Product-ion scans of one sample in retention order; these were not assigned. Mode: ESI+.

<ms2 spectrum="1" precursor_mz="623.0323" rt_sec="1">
<Mz>125.993 269.937 289.946 290.928 291.938 292.921 331.957 351.966 393.972 413.976 415.972 455.990 457.982 475.996 477.989 478.992 540.008 541.010 558.019 559.023 602.023 623.033</Mz>
<int>6 5 6 5 6 5 11 7 23 16 18 19 9 17 36 8 77 9 25 8 7 100</int>
</ms2>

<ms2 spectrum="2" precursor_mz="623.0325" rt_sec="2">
<Mz>287.950 289.945 291.946 311.000 329.965 331.952 351.958 353.957 354.938 373.963 393.970 413.975 415.972 455.989 457.982 475.995 477.990 478.997 540.006 541.007 558.017 623.032</Mz>
<int>5 11 5 6 6 16 5 7 6 6 20 14 19 20 7 20 42 6 89 12 34 100</int>
</ms2>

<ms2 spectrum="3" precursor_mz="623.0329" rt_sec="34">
<Mz>204.973 247.936 289.943 291.941 309.954 331.955 351.958 373.965 391.977 393.973 395.966 413.975 415.971 455.988 457.983 475.995 477.988 478.991 540.007 541.011 558.015 623.032</Mz>
<int>7 5 5 5 8 12 11 5 5 23 5 11 15 12 6 13 36 6 94 11 29 100</int>
</ms2>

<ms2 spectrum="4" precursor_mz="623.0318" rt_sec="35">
<Mz>269.936 274.931 289.942 291.937 331.953 333.950 353.953 393.971 395.968 413.978 415.974 416.973 455.987 475.994 477.988 478.994 493.995 540.006 541.010 558.017 559.019 623.033</Mz>
<int>6 5 9 5 15 5 6 19 7 10 14 5 17 18 40 5 6 89 11 29 5 100</int>
</ms2>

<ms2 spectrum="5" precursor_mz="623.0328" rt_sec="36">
<Mz>125.994 248.979 269.937 289.943 331.956 351.958 373.962 393.971 413.977 415.975 416.959 455.985 457.986 475.994 476.997 477.990 478.996 494.005 540.007 541.010 558.016 623.033</Mz>
<int>5 9 6 6 8 10 7 21 9 10 5 19 6 17 5 33 6 7 72 13 33 100</int>
</ms2>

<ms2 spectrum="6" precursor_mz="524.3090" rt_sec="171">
<Mz>87.053 98.060 102.091 107.048 120.080 176.091 177.060 183.148 184.163 187.113 210.103 212.145 215.148 217.119 225.052 235.101 283.083 312.211 314.175 314.223 342.168 472.164</Mz>
<int>19 15 17 18 28 20 15 28 15 18 15 15 18 100 17 16 16 17 56 15 29 15</int>
</ms2>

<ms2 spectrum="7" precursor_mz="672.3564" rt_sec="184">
<Mz>121.009 156.922 190.028 197.127 226.118 242.142 244.098 244.129 245.073 255.158 261.147 268.196 287.050 312.169 326.142 342.132 359.157 360.158 360.184 369.989 466.084 530.173</Mz>
<int>11 11 13 29 17 11 14 29 11 11 10 11 10 10 11 24 100 10 18 11 10 10</int>
</ms2>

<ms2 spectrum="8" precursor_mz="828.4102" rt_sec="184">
<Mz>131.115 182.081 242.150 330.258 341.144 373.112 413.046 413.091 430.217 456.092 468.237 482.234 488.199 489.205 556.312 587.271 639.299 654.781 677.317 769.713 789.449 828.415</Mz>
<int>17 17 29 15 18 17 17 16 16 14 14 15 100 36 24 20 14 15 16 18 17 27</int>
</ms2>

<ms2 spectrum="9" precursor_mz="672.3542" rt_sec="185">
<Mz>49.940 115.085 116.903 170.048 181.063 197.124 214.168 215.139 226.119 244.128 253.168 262.102 296.201 298.141 342.131 359.154 360.158 457.252 458.228 495.219 669.925 672.363</Mz>
<int>10 9 10 9 8 11 9 10 18 18 9 15 13 8 11 100 20 9 13 9 11 14</int>
</ms2>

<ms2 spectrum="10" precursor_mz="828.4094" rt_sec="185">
<Mz>101.069 227.066 242.147 244.091 259.088 276.126 339.197 341.210 356.116 405.979 453.158 470.191 471.174 488.197 489.198 490.193 491.204 553.299 587.176 587.263 681.356 828.403</Mz>
<int>6 6 19 9 8 8 6 11 6 7 8 8 7 100 37 9 9 13 6 26 7 17</int>
</ms2>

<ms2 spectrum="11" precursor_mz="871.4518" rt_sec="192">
<Mz>147.113 197.130 256.133 262.107 327.878 357.178 405.150 430.193 431.195 440.269 509.310 531.246 588.264 611.350 618.166 683.571 699.472 701.329 750.286 757.928 853.435 871.446</Mz>
<int>13 16 13 15 14 15 14 92 20 15 17 23 25 16 14 15 14 13 14 15 15 100</int>
</ms2>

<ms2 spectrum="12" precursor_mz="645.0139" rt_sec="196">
<Mz>77.057 171.081 201.130 226.116 227.117 245.108 256.115 284.167 305.132 355.162 405.139 422.652 440.286 455.027 472.239 480.967 508.135 511.700 518.281 524.231 643.322 645.016</Mz>
<int>54 47 47 46 46 41 52 49 50 44 51 44 44 44 97 41 40 40 44 46 49 100</int>
</ms2>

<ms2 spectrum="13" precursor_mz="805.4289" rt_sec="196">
<Mz>135.004 189.086 199.184 212.104 328.189 329.147 331.151 375.152 429.241 456.211 478.246 488.251 509.180 570.303 575.269 587.304 593.274 594.272 638.320 656.334 787.404 805.429</Mz>
<int>18 28 27 20 27 21 18 20 26 25 21 23 21 19 21 34 51 20 23 31 22 100</int>
</ms2>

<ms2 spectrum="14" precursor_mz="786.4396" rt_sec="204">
<Mz>147.110 226.119 227.174 257.153 262.104 278.868 279.147 310.212 311.214 328.222 342.124 350.147 355.246 359.154 360.161 391.200 422.219 423.470 452.296 626.194 634.178 750.523</Mz>
<int>7 18 13 9 11 7 8 10 9 11 21 8 8 100 37 9 8 7 7 7 8 8</int>
</ms2>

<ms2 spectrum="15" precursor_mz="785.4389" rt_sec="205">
<Mz>199.180 226.119 227.173 242.148 262.100 282.217 310.213 327.171 328.224 329.229 342.128 359.156 360.160 361.163 381.293 399.222 409.290 458.229 459.225 555.322 653.398 785.442</Mz>
<int>6 23 9 6 6 8 11 7 17 13 8 100 23 10 7 6 15 16 7 5 6 14</int>
</ms2>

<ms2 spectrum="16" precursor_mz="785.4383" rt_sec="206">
<Mz>84.045 129.995 158.973 173.091 194.823 212.110 226.119 227.178 276.139 297.201 310.210 328.222 342.121 359.158 359.210 360.155 377.189 397.210 404.136 409.282 427.291 785.447</Mz>
<int>13 13 12 13 12 12 33 38 14 15 22 20 15 100 12 18 12 12 14 19 22 21</int>
</ms2>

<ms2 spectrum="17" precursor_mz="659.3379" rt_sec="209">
<Mz>115.085 120.078 128.103 169.097 185.133 199.181 217.130 218.107 229.117 245.114 246.083 246.117 263.098 272.153 274.111 300.153 357.223 415.231 489.231 490.239 657.361 659.335</Mz>
<int>13 17 12 13 12 25 44 13 18 100 12 17 16 12 12 18 12 16 24 14 20 14</int>
</ms2>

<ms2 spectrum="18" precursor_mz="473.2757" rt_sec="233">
<Mz>86.097 90.993 119.047 120.079 129.102 130.077 136.077 139.046 141.095 169.072 183.150 188.925 193.010 217.135 218.133 229.156 230.159 231.157 245.128 291.156 294.009 374.234</Mz>
<int>13 12 11 27 13 14 19 12 13 11 21 12 13 35 11 100 30 14 14 12 13 12</int>
</ms2>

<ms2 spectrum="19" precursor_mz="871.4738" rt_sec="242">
<Mz>176.915 187.107 203.100 213.084 214.150 227.120 345.176 366.198 378.182 429.230 443.253 444.253 556.339 557.345 572.453 641.301 642.339 643.992 644.043 754.385 853.505 871.477</Mz>
<int>13 13 12 24 13 13 13 12 12 18 78 15 25 12 12 12 13 17 12 15 12 100</int>
</ms2>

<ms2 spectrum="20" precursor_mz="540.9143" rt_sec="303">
<Mz>152.999 181.066 200.955 202.951 203.959 210.069 211.068 226.063 274.033 352.948 353.948 354.947 355.950 356.945 379.032 380.035 381.030 381.079 382.036 383.075 538.916 540.911</Mz>
<int>32 13 37 20 9 46 16 10 13 94 22 67 16 10 82 30 100 15 17 10 33 37</int>
</ms2>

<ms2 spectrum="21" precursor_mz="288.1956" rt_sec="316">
<Mz>95.091 117.088 118.068 130.068 131.067 134.056 144.069 146.061 159.068 161.083 172.076 175.150 184.077 186.097 188.071 189.067 198.092 199.091 210.982 258.120 270.190 288.196</Mz>
<int>12 15 13 19 14 14 15 23 100 14 42 15 45 13 12 15 27 12 13 13 53 21</int>
</ms2>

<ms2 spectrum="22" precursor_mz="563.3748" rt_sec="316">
<Mz>120.101 129.140 158.911 199.021 201.071 218.997 228.179 241.014 256.955 260.909 288.993 307.191 308.918 324.858 337.106 348.983 373.938 400.776 417.051 419.128 434.947 563.379</Mz>
<int>8 7 8 11 8 6 8 6 8 6 9 7 7 6 8 7 7 7 7 9 8 100</int>
</ms2>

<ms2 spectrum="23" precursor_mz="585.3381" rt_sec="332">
<Mz>64.926 84.082 102.067 102.093 123.119 145.047 159.064 170.125 176.089 202.107 216.123 216.163 217.129 218.127 242.141 267.052 298.204 315.080 325.225 371.218 372.222 585.337</Mz>
<int>7 8 7 9 22 10 13 9 11 18 100 8 19 8 8 8 16 7 9 36 22 24</int>
</ms2>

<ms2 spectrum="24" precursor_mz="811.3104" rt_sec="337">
<Mz>409.169 425.136 426.139 427.141 427.192</Mz>
<int>8 100 35 14 5</int>
</ms2>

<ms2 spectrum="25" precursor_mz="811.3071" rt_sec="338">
<Mz>123.051 138.891 280.071 409.160 425.136 426.141 426.748 427.138 428.133 450.839 453.058 715.046 717.296</Mz>
<int>5 5 4 11 100 36 5 16 7 5 4 5 4</int>
</ms2>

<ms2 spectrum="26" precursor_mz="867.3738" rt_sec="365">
<Mz>437.193 437.238 453.167 454.170 455.169 456.170</Mz>
<int>7 5 100 40 14 4</int>
</ms2>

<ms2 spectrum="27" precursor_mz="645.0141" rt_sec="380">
<Mz>129.104 138.126 155.038 173.091 179.145 180.105 184.992 230.074 265.171 320.192 323.166 327.022 348.987 357.017 403.288 404.670 420.293 493.332 550.033 551.104 561.020 645.011</Mz>
<int>59 61 71 59 69 65 71 54 67 74 51 96 59 73 54 55 52 52 66 65 65 100</int>
</ms2>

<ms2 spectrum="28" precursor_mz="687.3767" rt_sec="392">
<Mz>113.056 140.958 141.904 298.096 299.935 304.015 323.162 335.154 336.158 352.226 353.166 355.168 371.160 389.194 409.189 410.194 411.188 413.208 413.268 414.996 454.299 595.333</Mz>
<int>6 5 5 5 6 6 11 11 7 5 26 5 8 5 100 26 10 5 6 6 6 12</int>
</ms2>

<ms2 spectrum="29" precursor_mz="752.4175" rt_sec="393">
<Mz>86.102 87.036 87.096 204.090 222.038 227.065 227.180 231.079 244.091 248.109 279.127 315.133 326.275 411.223 437.191 457.144 474.163 475.167 487.351 511.349 559.246 587.253</Mz>
<int>22 18 20 21 19 19 19 57 25 39 19 24 19 19 20 20 100 29 25 19 30 38</int>
</ms2>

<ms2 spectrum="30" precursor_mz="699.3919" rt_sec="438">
<Mz>104.109 124.999 178.123 184.074 201.147 211.136 313.259 315.104 316.101 355.284 357.191 358.178 392.176 407.270 407.354 413.265 441.338 504.260 544.908 553.338 630.828 699.392</Mz>
<int>8 13 8 100 7 8 9 11 9 9 8 7 7 11 8 8 9 7 7 7 7 44</int>
</ms2>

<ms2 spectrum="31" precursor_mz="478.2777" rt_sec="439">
<Mz>98.135 111.088 121.027 142.940 153.050 155.009 163.977 169.025 194.236 199.128 222.108 232.126 247.094 252.991 279.163 293.209 318.161 319.016 333.198 341.307 364.197 478.274</Mz>
<int>15 18 15 12 13 13 11 11 13 12 20 13 12 14 13 11 12 12 11 100 14 67</int>
</ms2>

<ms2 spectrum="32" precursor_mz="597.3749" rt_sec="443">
<Mz>301.142 302.144 319.224 320.227 595.384</Mz>
<int>19 5 100 16 14</int>
</ms2>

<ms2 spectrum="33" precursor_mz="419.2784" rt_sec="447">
<Mz>123.119 127.037 129.050 137.053 149.022 149.104 155.048 188.156 199.100 223.016 234.148 235.098 244.072 285.103 289.016 291.998 293.137 321.007 324.937 342.276 371.206 419.278</Mz>
<int>16 15 16 16 19 18 18 17 17 17 14 15 15 15 17 22 17 14 16 18 17 100</int>
</ms2>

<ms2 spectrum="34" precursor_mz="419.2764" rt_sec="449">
<Mz>133.105 155.066 171.061 173.039 184.074 187.015 206.979 230.104 242.191 257.131 260.171 269.732 289.008 320.998 327.666 338.334 339.827 348.196 350.254 397.060 417.043 419.276</Mz>
<int>13 11 9 10 10 9 9 11 10 9 9 11 10 15 9 10 11 9 9 8 11 100</int>
</ms2>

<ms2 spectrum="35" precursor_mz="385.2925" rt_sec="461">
<Mz>101.942 102.869 107.085 112.045 120.057 138.056 148.122 171.138 175.013 194.901 195.101 209.123 210.149 227.111 237.153 241.205 249.258 258.091 324.330 325.329 327.081 385.291</Mz>
<int>7 6 7 7 6 6 8 9 6 5 7 6 8 8 6 6 7 7 29 6 12 100</int>
</ms2>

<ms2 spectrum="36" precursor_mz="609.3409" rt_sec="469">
<Mz>109.102 111.115 159.119 173.117 177.130 179.153 184.075 208.142 251.012 309.222 311.295 313.843 321.047 321.241 371.177 376.198 467.374 467.450 546.333 568.569 577.166 609.338</Mz>
<int>2 3 3 2 3 2 3 2 3 3 2 2 2 5 3 3 2 2 2 2 2 100</int>
</ms2>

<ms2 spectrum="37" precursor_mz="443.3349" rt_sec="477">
<Mz>94.074 109.098 111.077 123.042 142.997 157.087 168.083 178.170 178.965 181.117 182.950 191.151 192.072 192.144 203.072 203.154 223.195 229.177 329.154 338.393 340.321 443.335</Mz>
<int>6 14 6 9 8 8 7 10 7 8 7 6 10 10 8 9 7 8 6 8 9 100</int>
</ms2>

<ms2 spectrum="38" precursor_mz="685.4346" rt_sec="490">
<Mz>97.991 133.089 174.993 237.111 265.262 285.170 331.217 343.226 353.183 361.179 375.254 388.251 389.251 413.273 451.329 520.202 538.320 600.356 614.953 639.546 683.467 685.433</Mz>
<int>11 11 11 17 13 12 23 11 16 13 11 11 15 11 14 12 14 13 12 12 13 100</int>
</ms2>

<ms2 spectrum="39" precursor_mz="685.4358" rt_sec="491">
<Mz>109.100 161.078 207.131 222.115 224.888 236.126 251.157 265.252 274.151 284.084 301.148 302.129 307.261 319.187 332.150 361.217 371.260 388.241 397.235 607.537 683.494 685.436</Mz>
<int>13 12 11 18 12 11 12 13 11 11 11 13 13 14 11 12 18 12 11 14 11 100</int>
</ms2>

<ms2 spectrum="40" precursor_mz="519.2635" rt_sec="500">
<Mz>161.106 163.151 174.084 177.090 191.071 193.192 205.085 210.100 217.087 217.128 236.108 251.141 287.097 298.213 361.262 361.326 363.169 406.227 504.316 516.333 517.362 519.260</Mz>
<int>13 17 16 26 16 13 16 16 14 13 15 15 15 13 13 14 13 21 14 24 27 100</int>
</ms2>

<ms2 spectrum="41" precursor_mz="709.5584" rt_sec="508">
<Mz>184.073 353.266 354.268 379.282 380.287</Mz>
<int>7 100 20 75 22</int>
</ms2>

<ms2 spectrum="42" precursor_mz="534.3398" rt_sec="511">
<Mz>105.036 105.069 118.954 136.048 176.149 178.085 219.175 222.110 223.099 223.109 262.156 266.101 303.152 328.184 366.147 368.156 419.238 422.215 423.219 424.220 478.268 534.340</Mz>
<int>7 5 6 4 5 4 4 7 5 5 5 5 5 4 5 4 9 38 4 9 5 100</int>
</ms2>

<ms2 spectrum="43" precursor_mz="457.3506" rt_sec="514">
<Mz>141.125 144.079 146.061 149.096 182.116 185.111 194.188 206.117 209.104 259.060 273.098 310.359 312.247 319.197 330.826 331.187 340.289 367.295 439.332 454.010 455.188 457.350</Mz>
<int>14 12 13 14 12 14 16 12 12 11 12 11 19 13 15 13 10 11 12 11 11 100</int>
</ms2>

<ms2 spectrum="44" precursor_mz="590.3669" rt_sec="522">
<Mz>154.089 205.086 207.135 216.099 223.094 234.148 239.090 249.111 262.144 280.155 336.220 358.197 419.222 474.281 475.286 478.243 530.345 531.346 532.345 534.325 588.377 590.367</Mz>
<int>9 9 9 11 26 27 9 8 11 31 10 8 10 12 8 18 36 9 13 9 9 100</int>
</ms2>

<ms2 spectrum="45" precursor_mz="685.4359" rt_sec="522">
<Mz>133.085 184.072 198.052 221.121 259.092 301.138 326.228 335.184 351.223 362.162 370.230 413.281 421.284 470.804 520.297 544.425 547.382 597.451 607.437 621.338 657.447 685.433</Mz>
<int>9 16 11 10 9 9 11 10 10 12 9 9 11 11 10 9 9 10 12 10 10 100</int>
</ms2>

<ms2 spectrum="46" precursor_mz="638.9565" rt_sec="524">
<Mz>117.090 166.128 175.133 175.203 177.118 186.126 215.146 233.175 242.282 264.273 264.307 302.201 331.231 349.266 418.293 447.298 503.310 505.325 581.243 636.407 637.305 637.408</Mz>
<int>20 14 17 15 15 17 15 24 15 26 16 22 28 27 16 18 20 18 39 20 100 21</int>
</ms2>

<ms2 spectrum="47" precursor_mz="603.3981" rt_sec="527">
<Mz>125.059 142.936 145.111 161.136 195.099 207.999 269.187 304.207 313.274 325.211 329.212 361.209 390.190 420.293 491.271 521.396 543.377 544.385 547.340 600.380 601.438 603.396</Mz>
<int>12 11 12 16 12 12 12 12 14 18 11 15 16 11 26 17 37 19 13 16 13 100</int>
</ms2>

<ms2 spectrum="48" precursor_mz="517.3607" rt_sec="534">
<Mz>107.050 139.074 149.061 177.084 205.079 205.120 213.078 219.178 227.124 233.130 248.089 250.134 275.179 276.147 279.279 303.170 330.125 364.166 405.238 463.158 515.394 517.361</Mz>
<int>15 10 15 12 9 10 14 15 9 9 11 15 15 9 9 12 9 9 16 10 10 100</int>
</ms2>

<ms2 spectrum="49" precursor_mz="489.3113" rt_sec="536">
<Mz>81.899 83.086 113.064 157.067 157.084 206.157 211.113 228.945 267.023 268.032 269.031 280.144 323.090 325.145 329.038 379.148 380.153 402.198 429.282 431.356 487.288 489.312</Mz>
<int>6 6 6 9 6 6 6 6 30 9 6 6 25 6 6 23 8 6 6 6 8 100</int>
</ms2>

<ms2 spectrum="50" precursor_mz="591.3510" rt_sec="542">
<Mz>111.080 120.965 129.154 173.151 175.107 211.069 217.157 235.134 236.140 263.129 281.140 299.144 310.308 350.158 351.176 363.283 396.953 528.331 531.330 532.326 589.479 591.351</Mz>
<int>14 14 14 14 20 13 14 59 22 40 55 18 18 16 15 16 13 24 39 20 19 100</int>
</ms2>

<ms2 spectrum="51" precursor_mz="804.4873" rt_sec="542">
<Mz>184.074 240.934 243.133 381.295 412.287 414.296 445.293 446.293 447.307 477.179 551.500 572.372 599.513 621.482 622.620 726.471 744.463 745.472 749.505 801.475 802.490 804.486</Mz>
<int>36 9 12 12 12 11 81 23 12 9 11 12 10 9 13 11 10 13 10 9 21 100</int>
</ms2>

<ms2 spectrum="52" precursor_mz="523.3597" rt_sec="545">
<Mz>82.941 165.145 184.886 185.071 190.120 191.127 195.143 197.077 211.095 216.103 229.129 236.175 251.138 264.122 269.102 298.134 313.278 321.150 321.196 325.217 489.384 523.359</Mz>
<int>13 14 15 14 23 12 13 22 59 20 13 15 16 29 13 14 33 13 14 19 13 100</int>
</ms2>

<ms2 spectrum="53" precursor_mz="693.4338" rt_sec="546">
<Mz>124.998 233.177 267.123 310.191 329.194 334.170 339.210 349.177 352.171 392.164 395.277 549.482 550.512 551.509 552.503 631.431 689.495 690.440 690.500 691.457 691.488 693.433</Mz>
<int>6 8 10 6 6 9 7 8 7 10 7 7 7 12 8 6 12 11 29 9 9 100</int>
</ms2>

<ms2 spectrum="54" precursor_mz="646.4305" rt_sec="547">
<Mz>189.078 207.097 237.111 240.126 252.265 264.268 264.317 282.277 283.114 285.244 298.180 354.280 432.234 434.251 474.279 488.299 543.400 586.413 644.415 644.518 644.590 646.437</Mz>
<int>12 14 18 12 16 58 21 16 17 16 13 13 21 13 15 12 13 16 28 15 24 100</int>
</ms2>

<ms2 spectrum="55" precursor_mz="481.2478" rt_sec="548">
<Mz>133.087 142.032 145.099 159.084 175.106 179.082 179.106 189.169 201.872 205.091 245.136 271.265 292.083 309.264 343.108 400.832 405.218 406.203 425.188 426.185 478.339 481.248</Mz>
<int>9 8 8 15 9 9 10 10 10 8 8 8 12 9 9 9 8 8 18 23 13 100</int>
</ms2>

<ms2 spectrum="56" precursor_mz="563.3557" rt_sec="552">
<Mz>89.062 97.100 109.100 132.078 157.079 158.108 205.137 247.238 310.309 336.143 389.221 391.209 393.220 413.220 435.254 449.203 451.228 452.237 560.391 561.332 561.395 563.357</Mz>
<int>12 19 13 13 12 13 13 18 17 12 12 27 18 12 12 12 12 16 49 27 22 100</int>
</ms2>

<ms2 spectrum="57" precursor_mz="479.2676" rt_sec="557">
<Mz>160.081 166.079 170.084 214.156 215.146 218.169 243.123 261.786 268.193 291.736 349.221 352.199 391.892 399.278 406.259 413.277 419.305 461.431 469.920 477.310 477.362 479.268</Mz>
<int>11 12 11 12 13 11 10 11 10 11 11 10 10 10 10 10 11 11 10 12 11 100</int>
</ms2>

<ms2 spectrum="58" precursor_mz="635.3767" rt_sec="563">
<Mz>181.087 191.067 205.084 209.080 210.088 211.095 233.081 251.092 252.097 253.111 264.266 270.103 271.121 308.143 320.150 525.271 573.396 575.360 576.383 632.413 633.414 635.378</Mz>
<int>20 23 19 60 30 96 31 68 20 18 25 18 30 21 22 18 18 25 23 38 46 100</int>
</ms2>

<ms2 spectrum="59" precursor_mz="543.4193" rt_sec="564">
<Mz>128.073 137.061 139.079 155.075 156.071 165.058 183.066 185.079 190.119 207.065 225.074 240.122 251.091 256.265 258.134 259.138 264.127 295.207 370.262 371.263 482.391 543.423</Mz>
<int>21 23 32 18 22 19 100 56 21 35 28 27 27 22 79 22 16 16 47 22 31 93</int>
</ms2>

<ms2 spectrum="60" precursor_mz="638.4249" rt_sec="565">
<Mz>87.044 175.074 175.129 204.130 209.078 229.144 233.177 264.266 267.127 321.150 334.165 352.173 357.663 424.301 450.282 451.316 554.415 555.401 602.588 620.594 635.379 636.397</Mz>
<int>51 19 31 29 25 19 25 24 19 19 25 24 19 19 21 20 27 21 20 28 100 87</int>
</ms2>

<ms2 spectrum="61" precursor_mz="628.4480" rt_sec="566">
<Mz>183.068 209.079 216.139 228.085 234.154 244.128 262.142 266.144 288.125 290.143 308.148 309.152 313.275 364.214 396.276 438.279 456.299 460.260 516.319 518.105 518.276 572.386</Mz>
<int>20 44 32 16 28 19 22 42 25 41 100 22 22 23 23 20 19 19 28 16 24 27</int>
</ms2>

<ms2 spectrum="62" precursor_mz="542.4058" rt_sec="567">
<Mz>139.074 156.066 165.053 167.071 174.075 183.067 184.069 185.082 192.136 212.131 218.115 225.077 240.124 253.067 258.135 264.122 265.127 328.210 370.259 482.380 483.391 540.549</Mz>
<int>34 46 28 48 33 77 28 100 65 31 25 51 38 27 60 47 35 30 77 26 28 30</int>
</ms2>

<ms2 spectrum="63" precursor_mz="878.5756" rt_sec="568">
<Mz>213.116 284.000 415.173 416.175 471.235 472.234 527.298 528.305 563.226 564.229 581.237 582.241 583.357 584.386 637.302 638.297 675.347 693.358 732.423 749.425 842.518 878.582</Mz>
<int>26 17 63 18 67 18 100 58 28 18 39 42 36 21 52 22 24 44 23 25 16 18</int>
</ms2>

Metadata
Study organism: Homo sapiens
Instrument: maXis
Preparation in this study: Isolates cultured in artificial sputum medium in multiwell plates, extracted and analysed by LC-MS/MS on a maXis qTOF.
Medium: artificial sputum medium
Material: culture
Data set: CF Strains ASM Media
Accession: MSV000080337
